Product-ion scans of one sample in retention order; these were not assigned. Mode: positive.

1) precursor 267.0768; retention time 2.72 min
strong (>30%): 102.9504 108.0165 176.0539 178.0477
medium (5-30%): 107.0454 109.0171 120.0795 121.0781 124.0036 125.0722 132.9046 136.0591 137.0541 142.9026 149.0260 152.0702 156.8899 165.0681

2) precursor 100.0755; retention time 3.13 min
strong (>30%): 100.0740

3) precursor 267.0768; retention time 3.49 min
strong (>30%): 100.0759 101.9478 110.0695 114.0202 116.0644 121.0830 132.9025 133.0765 136.0608 136.8799 148.9931 176.0508 185.9050
medium (5-30%): 103.0555 107.0490 109.0540 122.9502 192.0157

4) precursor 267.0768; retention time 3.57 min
strong (>30%): 107.0466 110.0688 120.0818 122.0573 125.0346 125.0694 144.9364 158.0560 165.0565 171.0752 176.0486 177.9593 178.0428 198.0725
medium (5-30%): 106.0651 131.0590 151.9533 198.9231

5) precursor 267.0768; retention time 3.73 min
strong (>30%): 108.0592 113.8857 117.0856 136.0583 169.9897 174.8770 188.0245 192.0010 208.9256
medium (5-30%): 101.0841 110.9863 121.0523 123.0815 138.1651 162.8187 198.9348

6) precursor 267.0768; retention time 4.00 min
strong (>30%): 112.1117 136.0544 144.0268 155.1199 188.8997
medium (5-30%): 114.0750 114.8686 188.9460 205.0756 250.1604
weak (<5%): 144.0608

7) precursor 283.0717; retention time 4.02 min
strong (>30%): 102.0070 107.0074 131.0497 152.0530 165.0595 167.0777 181.0981 208.9248 217.8690 224.0944
medium (5-30%): 108.0785 140.9135 149.1292 158.0730 180.0833 221.0413 241.0742 243.1690

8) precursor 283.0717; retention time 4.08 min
strong (>30%): 107.0461 111.0780 122.0541 125.0736 126.0752 140.9171 150.0434 162.9111 168.0544 185.0921 191.0710 193.0533 204.9122 212.0885 247.0479
medium (5-30%): 139.0076 140.0280 165.0575

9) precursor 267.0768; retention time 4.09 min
strong (>30%): 108.0521 116.0455 119.0355 134.0328 136.0602 137.9932 144.9128 164.9386 178.0092 192.8871 245.0545
medium (5-30%): 116.9163 122.0720 164.0729 183.9685 192.9261 222.0782 239.2196

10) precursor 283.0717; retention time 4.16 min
strong (>30%): 106.0130 115.0091 125.0703 131.0142 135.0492 137.0836 140.9135 167.0732 177.0445
medium (5-30%): 102.9961 132.0390 134.0811 135.0143 153.0186 165.0863 181.1009 191.9224 219.0420

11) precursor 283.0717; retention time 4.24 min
strong (>30%): 106.0139 114.9171 124.0357 126.0097 168.0585 181.0992 185.0830
medium (5-30%): 108.0267 115.0095 138.0251 140.1050 140.9133 150.9441 157.8326 190.0698 200.8531 226.2515 249.0775

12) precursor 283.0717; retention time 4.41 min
strong (>30%): 100.9891 110.0579 123.0774 124.0801 130.0070 140.9136 149.0134 149.0393 150.0487 173.1064 177.0601 181.0912 196.9137 223.0564 224.9151
medium (5-30%): 122.0265 185.0839 186.8716

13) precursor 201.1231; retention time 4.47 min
strong (>30%): 104.9565 106.0509 109.0350 110.0476 114.0404 121.9517 130.0607 156.0598 158.0826
medium (5-30%): 109.0763 119.0588 122.9467 126.0870 128.8364 129.0298 138.9585 143.0688 172.0594

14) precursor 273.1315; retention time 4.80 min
strong (>30%): 101.0029 102.9922 105.9939 107.0593 110.0699 120.0435 125.0727 140.9140 147.9829 164.0343 175.8786 194.0560
medium (5-30%): 112.9039 138.9195 140.0278 142.9273 144.0859 174.0979

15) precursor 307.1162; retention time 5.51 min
strong (>30%): 108.0094 112.0663 113.0198 121.9883 124.0707 130.0670 136.0539 141.0097 144.0439 147.9608 154.9948 163.0923 164.0166 165.0688 174.0914 179.1208 186.9050 260.0474

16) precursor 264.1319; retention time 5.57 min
strong (>30%): 105.9958 108.0628 113.1041 114.1074 120.0824 122.0715 123.0747 130.0424 130.0596 150.1021 152.9842 163.0452 164.9591 170.0299 171.0755 172.0843 182.0674 206.0839

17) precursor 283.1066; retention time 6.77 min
strong (>30%): 107.0484 108.0552 109.0624
medium (5-30%): 107.9738 120.0551 120.0789 130.0646 136.0096 137.1031 163.1222 167.0614 191.0568 192.0636 193.0781 211.0878 223.0759 245.0607 247.1079

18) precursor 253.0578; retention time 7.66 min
strong (>30%): 103.0527 105.0590 118.0634 120.0783 122.0031 122.0658 129.0476 132.0795 147.0920 150.9566 151.0854 175.9672 180.0812 237.0999
medium (5-30%): 104.0457 137.0704 155.0652 167.0585

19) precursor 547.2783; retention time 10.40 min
strong (>30%): 132.0792 146.0596 188.0698
medium (5-30%): 144.0803 235.1175
weak (<5%): 110.0700 118.0648 130.0646 171.0908 501.2770

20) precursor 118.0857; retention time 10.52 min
strong (>30%): 117.0555

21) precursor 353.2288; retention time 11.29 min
strong (>30%): 221.1051 222.1103
medium (5-30%): 105.0669 108.0431 120.0789 123.0784 125.0589 131.0599 181.0501 189.0703 194.0962 195.0974 204.0755 205.0814 208.0072 223.1116 236.1254 335.1790

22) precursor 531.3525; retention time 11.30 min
strong (>30%): 235.1174 531.3514
medium (5-30%): 110.0703 513.3416
weak (<5%): 166.0589

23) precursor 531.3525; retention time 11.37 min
strong (>30%): 235.1175 531.3514
medium (5-30%): 110.0704 125.0955 513.3387
weak (<5%): 107.0855 135.1149 162.1006 166.0588

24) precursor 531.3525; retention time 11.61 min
strong (>30%): 235.1175 531.3508
medium (5-30%): 110.0706 513.3449
weak (<5%): 109.0998 112.1118 127.1108 162.1001 166.0620 207.1247

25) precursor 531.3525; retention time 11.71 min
strong (>30%): 235.1180
medium (5-30%): 110.0705 513.3404 531.3511
weak (<5%): 121.1007 127.1113 162.1017 207.1209 406.3074

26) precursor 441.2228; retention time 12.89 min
strong (>30%): 105.0679 119.0834 133.0975 142.1343 143.0730 159.1114 185.1361 210.0991 234.1195 236.1079 269.0999 275.0863 291.1584 327.1324 342.1593 350.1261 396.1196 398.0450

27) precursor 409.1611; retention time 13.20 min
strong (>30%): 105.0325 110.0574 113.0349 133.9929 134.9845 149.0311 153.0216 153.9911 171.0879 182.1544 210.0177 213.1036 220.0496 235.1053 248.1177 305.1750 340.0815 364.2391

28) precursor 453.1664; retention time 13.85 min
strong (>30%): 105.0680 111.0523 112.0371 117.0678 121.0983 126.1267 130.0620 140.0648 146.0554 185.0581 214.9124 233.0615 240.1732 260.0976 271.2211 290.9058 305.1408 425.1723

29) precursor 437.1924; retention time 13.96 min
strong (>30%): 437.1891
medium (5-30%): 106.0618 108.0466 125.0454 125.0717 130.0634 143.0816 144.0409 144.0814 147.0589 169.0471 198.0680 247.0822 291.0783 303.1210 304.8485 306.1944 332.0543

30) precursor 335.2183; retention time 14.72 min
strong (>30%): 105.0006 105.0677 108.0565 121.1032 123.0765 134.0972 147.0925 149.1292 162.0966 171.0892 173.1261 207.9551 208.1115 262.8929
medium (5-30%): 145.0986 151.1011 308.1233 317.0429

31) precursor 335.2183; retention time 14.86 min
strong (>30%): 107.0616 107.0862 119.0834 136.0915 143.0897 176.1437 181.1326 206.0790 223.0796 247.1014 288.0781
medium (5-30%): 160.8846 288.1375

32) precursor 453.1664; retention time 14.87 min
strong (>30%): 119.0828 132.0798 211.0639 232.0643 263.9993 269.0093 274.2102 364.0940
medium (5-30%): 217.0834 285.0691 285.1455 294.2937 346.1443 347.2063 366.2728 367.0122 375.0874 379.0793

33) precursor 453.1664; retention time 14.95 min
strong (>30%): 108.0412 122.0307 138.0974 140.0639 170.0771 177.1055 179.0845 201.0934 205.1355 238.1361
medium (5-30%): 112.1105 137.1685 197.0788 261.1641 262.1096 319.8178 340.0363 421.8431

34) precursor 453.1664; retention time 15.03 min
strong (>30%): 139.0338 167.0598 175.0806 185.1011 217.1116 219.0430 223.1312 253.1539 263.0624 322.3099 435.2615
medium (5-30%): 132.0665 211.0875 225.0871 234.2206 274.2143 295.0282 423.5107

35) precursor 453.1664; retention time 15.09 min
strong (>30%): 131.0330 143.0728 154.0291 156.0502 171.0564 217.9870 247.0583 275.1469 315.1526 370.9683
medium (5-30%): 139.0446 233.1356 236.7929 345.1160 399.4279 420.1483 444.7242

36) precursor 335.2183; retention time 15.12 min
strong (>30%): 114.0779 145.0480 145.0651 154.0622 159.0849 165.0697 191.1185 197.0649 254.1402 280.0833
medium (5-30%): 110.9866 118.8694 147.0913 153.9496 156.0849 195.0969 288.1906 296.2903

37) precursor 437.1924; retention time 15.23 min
strong (>30%): 259.0939 303.1201 437.1894
medium (5-30%): 105.0358 105.0706 123.0046 123.0550 137.0257 169.0456 213.0792 214.9139 216.1055 225.0591 304.1187 321.2067 337.2039
weak (<5%): 130.0672 339.2829

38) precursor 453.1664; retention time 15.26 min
strong (>30%): 122.0582 130.0649 140.0639 158.0593 197.0747 210.0636 250.1678 261.1078 267.1584 291.8374 296.2184 333.1622 407.1136
medium (5-30%): 181.0727 181.0907 188.1053 293.1193 321.9318

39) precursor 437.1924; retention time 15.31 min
strong (>30%): 303.1187 437.1934
medium (5-30%): 109.0451 123.0558 133.1001 141.0661 156.0837 169.0425 214.0910 229.0827 233.1621 237.0034 259.0925 287.0935
weak (<5%): 151.0500 154.0229 154.0618 355.2224

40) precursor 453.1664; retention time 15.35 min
strong (>30%): 108.0412 120.0784 143.0718 198.0518 252.0763 255.1383 297.3272
medium (5-30%): 121.0864 129.0499 170.0892 195.0824 197.1188 207.1683 349.1594 381.2430 395.1914 423.3380 442.4523

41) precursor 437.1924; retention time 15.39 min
strong (>30%): 303.1196 437.1876
medium (5-30%): 107.0169 107.0823 108.0430 109.0996 110.1048 113.0706 120.0816 130.0623 141.1245 159.0746 167.0631 169.0439 213.0916 231.0902 259.0992 355.2100

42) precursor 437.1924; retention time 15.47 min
strong (>30%): 108.0421 230.0813 303.1194
medium (5-30%): 109.1001 123.0855 141.0619 169.0434 179.0851 184.0750 193.0150 201.1000 214.0849 259.0936 263.1221 281.1294 295.0222 304.2520 343.1940

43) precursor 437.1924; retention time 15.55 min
strong (>30%): 123.0553 153.0291 231.0962 303.1176 355.1078
medium (5-30%): 105.0644 109.9552 111.1146 121.0606 158.0557 184.0719 189.0321 226.0777 293.9717 322.9987 422.1648 428.1179 437.1870

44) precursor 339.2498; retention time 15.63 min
strong (>30%): 101.0396 105.0679 111.0817 120.0818 123.1154 127.1128 182.1553
medium (5-30%): 117.0721 119.0816 153.0488 153.1047 180.0630 196.0699 249.9893 254.0010 264.7766 302.2119 329.9154

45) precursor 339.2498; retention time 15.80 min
strong (>30%): 117.0701 123.0779 130.9982 134.9984 145.0984 195.0479 240.2213 252.0601
medium (5-30%): 110.9753 113.0999 155.0609 173.0922 195.0971 218.8539 310.0658

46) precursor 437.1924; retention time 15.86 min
strong (>30%): 303.1202 437.1947
medium (5-30%): 105.0646 108.0442 109.0479 140.9137 165.0733 169.0433 195.0673 201.1039 236.9975 259.0948 299.1656 319.1968 335.0888 337.1995 355.1603
weak (<5%): 154.0706

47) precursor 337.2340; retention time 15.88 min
strong (>30%): 103.0522 109.0742 114.9680 118.0650 127.0719 131.0650 132.0785 140.0504 173.0747 173.1243 189.1082 193.0843 239.1101 265.1193 278.2761
medium (5-30%): 107.0670 199.9469 210.1094

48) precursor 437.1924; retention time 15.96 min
strong (>30%): 303.1205 437.1912
medium (5-30%): 108.0418 123.0785 125.0662 136.1149 139.0733 144.0820 169.0452 193.0089 201.1023 228.0974 229.0818 305.1400 311.1681 337.1815 352.1883 376.0796

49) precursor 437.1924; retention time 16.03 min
strong (>30%): 147.0769 155.0240 259.0888 293.1496 437.1918
medium (5-30%): 105.0714 107.0838 113.0611 119.0822 155.0773 167.1098 195.0679 201.0999 264.1579 303.1215 337.2067 355.1534 419.2418

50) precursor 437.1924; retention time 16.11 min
strong (>30%): 107.9656 140.0670 143.0278 145.0983 146.0932 147.1131 155.0116 155.0257 157.0589 159.0674 161.1282 195.0511 282.8665 303.1183 363.3293 382.0793
medium (5-30%): 108.0397 326.0493

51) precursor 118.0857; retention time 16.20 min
strong (>30%): 118.2819

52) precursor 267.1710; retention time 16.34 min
strong (>30%): 167.1535 207.0832 245.9395
medium (5-30%): 102.9004 109.9807 139.0201 166.0662 245.9708

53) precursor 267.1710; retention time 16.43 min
strong (>30%): 107.9837 134.0730 137.0948 154.0616 168.0804 179.0561 224.0395
medium (5-30%): 173.0511 256.2555

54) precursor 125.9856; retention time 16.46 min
strong (>30%): 101.0421 107.5142

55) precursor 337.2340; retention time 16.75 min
strong (>30%): 108.0546 112.9910 120.0859 130.9785 147.0452 153.0188 166.0219 172.0848
medium (5-30%): 121.0983 128.1619 133.0839 144.0776 147.8644 239.1282 255.1258 273.1210 285.2034 310.7621

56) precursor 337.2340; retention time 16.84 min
strong (>30%): 107.0466 121.0984 124.0833 135.0476 149.0895
medium (5-30%): 110.9733 131.0889 219.1128 279.1154 282.1465 291.0442 291.0798 319.1848

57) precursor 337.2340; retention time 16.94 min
strong (>30%): 108.0520 110.9697 124.9916 137.9766 153.0216 223.0770 238.0954 239.1162 319.1917
medium (5-30%): 119.0199 123.0470 135.1143 144.0399 147.1124 183.0583 196.0927 204.9910 208.1659

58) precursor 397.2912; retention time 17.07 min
strong (>30%): 119.0846
medium (5-30%): 101.0069 105.0713 110.9712 114.9833 135.0008 154.1597 168.7896 181.0775 183.1162 183.1927 187.9622 198.1212 203.1030 248.8767 359.1444
weak (<5%): 358.1821

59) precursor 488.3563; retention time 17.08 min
strong (>30%): 121.0641 133.0844 233.1903
medium (5-30%): 118.0770 147.0796 149.0950 165.0910 177.1256 277.2145
weak (<5%): 113.1309 119.0491 132.0443 135.0805 140.0639 163.0756 222.1173

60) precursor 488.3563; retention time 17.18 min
strong (>30%): 121.0642 133.0852 147.0791 233.1881
medium (5-30%): 118.0780 135.0783 136.0828 149.0932 165.0899 177.1145 177.1249
weak (<5%): 134.0919 149.1322 161.0704 185.0596 209.1165 277.2158 301.2287

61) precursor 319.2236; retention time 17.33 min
strong (>30%): 103.0520 105.0678 107.0597 108.0681 111.1148
medium (5-30%): 109.0778 125.0727 136.0657 137.0714 160.0794 167.0542 176.1021 178.0486 181.0727 203.1051 213.1043 222.0995 296.1364

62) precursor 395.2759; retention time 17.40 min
strong (>30%): 112.9875 121.0267 121.0627 123.9915 151.0043 152.1253 181.0493 208.0154 208.1676 237.1129 266.2818
medium (5-30%): 147.0659 159.0938 165.0189 208.1308 219.1708 254.9166 305.7297

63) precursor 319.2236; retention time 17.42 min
strong (>30%): 105.0659 107.0605 108.0683 109.0310 109.0744 110.9739 121.0824 127.0691 137.0662 206.0882 245.0305 301.2331 303.1416
medium (5-30%): 136.0621 137.0807 148.1101 236.1041 237.1100

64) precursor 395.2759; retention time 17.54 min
strong (>30%): 103.0356 108.0779 135.1148 156.9726 232.0800 237.0513 280.1847 351.1299 395.2722
medium (5-30%): 103.0945 111.0632 114.0862 170.9953 177.1619 216.0470 235.0968 240.1119 319.0655

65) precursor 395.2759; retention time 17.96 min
strong (>30%): 107.0534 109.0980 111.0816 117.0671 119.0821 147.1106 156.9774 255.1279 323.1078 378.4084
medium (5-30%): 101.1156 119.9944 145.0730 146.9816 189.0142 198.0089 208.1108 316.1347

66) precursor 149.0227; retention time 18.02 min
strong (>30%): 121.0290

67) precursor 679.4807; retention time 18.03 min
strong (>30%): 133.0847 247.2039
medium (5-30%): 121.0638 122.0684 131.0684 134.0880 135.0785 147.0795 148.0831 149.0951 163.1099 165.0892 177.1127 248.2084 274.2223 291.2299 292.2328
weak (<5%): 262.2233

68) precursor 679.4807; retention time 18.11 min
strong (>30%): 133.0855 247.2041 248.2085 292.2343
medium (5-30%): 119.0830 121.0642 122.0683 131.0684 134.0894 147.0792 148.0821 149.0936 163.1115 165.0894 166.0933 177.1117 178.1136 291.2312

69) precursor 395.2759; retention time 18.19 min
strong (>30%): 130.0621 227.1991 228.2011
medium (5-30%): 110.1012 113.0629 147.0786 158.0600 172.8818 184.9505 189.1124 191.0712 227.2665 289.1482
weak (<5%): 133.1080 228.0066

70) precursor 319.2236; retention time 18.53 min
strong (>30%): 108.0684 109.0715 131.0890 136.0594 177.0838 213.1111
medium (5-30%): 125.0734 159.0630 169.7899 212.1043 212.2310 237.1044 270.3168

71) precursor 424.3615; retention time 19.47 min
strong (>30%): 133.0845 174.0371 191.1368
medium (5-30%): 100.0375 135.1102 177.1155 180.0910 182.1562 214.0528 214.1712 242.2585 320.0605 361.2865 406.2852
weak (<5%): 133.9562

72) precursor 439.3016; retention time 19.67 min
strong (>30%): 111.0816 117.0890 123.1169 134.0933 149.1301 155.0489 155.1396 187.0400 188.0671 225.0869 244.1719 335.1890 340.1251 349.2785
medium (5-30%): 133.0639 142.8147 145.0772 226.2188

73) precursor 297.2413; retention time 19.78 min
strong (>30%): 107.0852 121.0987 190.9984 205.0160 207.0300 248.9880
medium (5-30%): 105.0677 119.0726 119.8801 145.0780 173.0924 192.9840 200.0860 202.9985 213.1034 240.0624 269.1145 281.8244

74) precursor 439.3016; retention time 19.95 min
strong (>30%): 111.0790 123.0821 130.0206 133.0839 143.0698 143.0815 149.0219 159.0419 159.0589 169.0565 191.1679 207.0331 256.0248 365.3878 380.3826
medium (5-30%): 114.0638 208.0659 282.9937

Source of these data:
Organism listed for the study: Environmental
Mass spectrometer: Agilent 6545 LC/Q-TOF
Treatment: CortisoneAcetate
Medium: GAM medium
Title: Drug metabolism by the human gut microbiome
